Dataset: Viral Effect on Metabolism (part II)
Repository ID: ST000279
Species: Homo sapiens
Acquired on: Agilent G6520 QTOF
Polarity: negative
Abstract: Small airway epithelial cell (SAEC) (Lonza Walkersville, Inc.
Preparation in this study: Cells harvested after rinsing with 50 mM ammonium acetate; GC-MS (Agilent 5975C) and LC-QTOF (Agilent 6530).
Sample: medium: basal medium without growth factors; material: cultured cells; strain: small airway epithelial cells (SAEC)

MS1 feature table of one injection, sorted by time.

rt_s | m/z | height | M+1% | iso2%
589 | 111.006 | 1.3e3 | - | -
589 | 168.965 | 1.2e3 | - | -
590 | 635.070 | 3.1e3 | 27 | -
590 | 446.073 | 2.3e3 | - | -
590 | 435.003 | 1.2e3 | - | -
591 | 909.381 | 2.4e3 | - | -
591 | 429.042 | 2.3e3 | - | -
591 | 895.147 | 1.6e3 | - | -
591 | 719.062 | 1.5e3 | - | -
591 | 667.143 | 1.5e3 | - | -
591 | 708.147 | 1.2e3 | - | -
591 | 458.976 | 1.1e3 | - | -
592 | 393.068 | 2.0e3 | - | -
592 | 253.029 | 1.8e3 | - | -
592 | 897.156 | 1.4e3 | - | -
592 | 706.154 | 1.4e3 | - | -
592 | 689.121 | 1.2e3 | - | -
592 | 387.050 | 1.1e3 | - | -
593 | 631.164 | 2.9e3 | - | -
593 | 193.008 | 2.9e3 | - | -
593 | 453.089 | 2.0e3 | - | -
593 | 706.148 | 1.5e3 | - | -
593 | 966.227 | 1.1e3 | - | -
593 | 891.242 | 1.1e3 | - | -
593 | 262.068 | 1.1e3 | - | -
594 | 399.033 | 2.2e3 | - | -
594 | 663.091 | 1.8e3 | - | -
594 | 715.150 | 1.3e3 | - | -
595 | 1097.271 | 2.4e3 | 46 | -
595 | 921.181 | 2.2e3 | 37 | 68
596 | 414.141 | 1.5e3 | - | -
596 | 1099.285 | 1.4e3 | - | -
597 | 301.090 | 2.2e3 | - | -
597 | 693.270 | 2.0e3 | - | -
597 | 405.036 | 1.8e3 | - | -
597 | 649.192 | 1.5e3 | - | -
597 | 1181.258 | 1.5e3 | - | -
597 | 943.166 | 1.4e3 | - | -
598 | 910.385 | 1.3e3 | - | -
598 | 195.084 | 1.1e3 | - | -
599 | 693.265 | 1.9e3 | - | -
599 | 387.030 | 1.5e3 | - | -
599 | 305.073 | 1.5e3 | - | -
599 | 998.354 | 1.2e3 | - | -
600 | 527.149 | 1.3e3 | - | -
600 | 943.225 | 1.3e3 | - | -
601 | 255.107 | 2.4e3 | - | -
601 | 337.234 | 2.0e3 | - | -
601 | 649.195 | 1.9e3 | - | -
601 | 455.167 | 1.8e3 | - | -
602 | 211.062 | 1.6e3 | - | -
602 | 780.028 | 1.3e3 | - | -
603 | 322.085 | 2.3e3 | - | -
603 | 921.225 | 1.8e3 | - | -
603 | 715.243 | 1.3e3 | - | -
604 | 535.127 | 2.8e3 | - | -
604 | 662.176 | 2.4e3 | 59 | -
605 | 684.159 | 1.4e3 | - | -
605 | 953.346 | 1.1e3 | - | -
606 | 281.098 | 2.3e3 | - | -
606 | 199.170 | 1.6e3 | - | -
606 | 765.160 | 1.5e3 | - | -
606 | 946.220 | 1.3e3 | - | -
606 | 864.488 | 1.2e3 | - | -
607 | 289.074 | 2.0e3 | - | -
607 | 648.104 | 1.1e3 | - | -
608 | 514.146 | 1.9e3 | - | -
608 | 175.163 | 1.2e3 | - | -
609 | 602.158 | 3.5e3 | - | -
609 | 241.091 | 2.8e3 | - | -
609 | 921.243 | 1.9e3 | - | -
609 | 515.151 | 1.8e3 | - | -
609 | 262.073 | 1.7e3 | - | -
609 | 1099.317 | 1.4e3 | - | -
610 | 743.178 | 2.5e3 | - | -
610 | 419.055 | 2.0e3 | - | -
610 | 840.255 | 1.9e3 | - | -
610 | 795.206 | 1.7e3 | - | -
610 | 782.235 | 1.7e3 | - | -
610 | 1042.315 | 1.2e3 | - | -
611 | 335.067 | 3.2e3 | - | -
611 | 515.158 | 1.7e3 | - | -
611 | 417.070 | 1.6e3 | - | -
611 | 522.153 | 1.5e3 | - | -
612 | 1021.333 | 2.3e3 | 34 | -
612 | 862.239 | 1.6e3 | - | -
612 | 365.261 | 1.5e3 | - | -
612 | 605.997 | 1.2e3 | - | -
612 | 301.080 | 1.2e3 | - | -
612 | 595.145 | 1.2e3 | - | -
612 | 194.059 | 1.1e3 | - | -
613 | 479.184 | 2.1e3 | - | -
613 | 470.117 | 2.1e3 | - | -
613 | 967.193 | 1.6e3 | - | -
613 | 841.251 | 1.4e3 | - | -
613 | 269.248 | 1.3e3 | - | -
613 | 492.100 | 1.2e3 | - | -
614 | 219.081 | 1.5e3 | - | -
614 | 236.077 | 1.5e3 | - | -
614 | 205.058 | 1.3e3 | - | -
